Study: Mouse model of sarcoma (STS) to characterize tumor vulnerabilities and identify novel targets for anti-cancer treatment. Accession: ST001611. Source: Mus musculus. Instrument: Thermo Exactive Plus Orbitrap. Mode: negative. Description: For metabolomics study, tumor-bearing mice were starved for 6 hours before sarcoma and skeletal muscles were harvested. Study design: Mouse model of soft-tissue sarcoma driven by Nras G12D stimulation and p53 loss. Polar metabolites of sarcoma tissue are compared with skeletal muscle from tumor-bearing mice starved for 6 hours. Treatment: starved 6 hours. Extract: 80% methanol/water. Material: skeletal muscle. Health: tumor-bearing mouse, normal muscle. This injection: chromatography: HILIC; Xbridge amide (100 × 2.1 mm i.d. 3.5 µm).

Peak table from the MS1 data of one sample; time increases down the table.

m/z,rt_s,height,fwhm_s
146.983,121,1.3e5,17
171.028,121,9.7e4,18
152.937,121,8.3e4,12
171.889,121,6.8e4,10
210.942,121,6.5e4,16
174.839,121,5.5e4,6
89.052,121,5.2e4,5
172.842,121,4.2e4,9
114.056,121,3.9e4,28
173.886,121,3.9e4,9
388.307,121,3.7e4,11
286.960,121,3.6e4,10
237.002,121,3.5e4,16
263.935,121,3.3e4,9
280.265,121,3.2e4,12
250.996,121,3.0e4,5
176.837,121,2.6e4,6
252.980,121,2.6e4,13
215.010,121,2.5e4,22
224.966,121,2.1e4,7
144.955,121,1.9e4,5
301.254,122,6.8e4,13
223.977,122,6.7e4,22
340.286,122,5.0e4,10
148.980,122,3.7e4,17
360.268,122,3.1e4,15
225.974,122,2.7e4,22
262.784,122,2.3e4,11
268.801,122,2.1e4,20
283.285,122,1.7e4,10
260.787,122,1.5e4,13
114.020,122,1.2e4,17
389.291,123,2.6e5,13
283.281,123,4.2e4,13
150.887,123,3.1e4,23
283.252,123,2.9e4,16
423.140,123,1.7e4,9
181.974,123,1.5e4,9
112.988,124,5.1e4,11
316.241,124,1.6e4,11
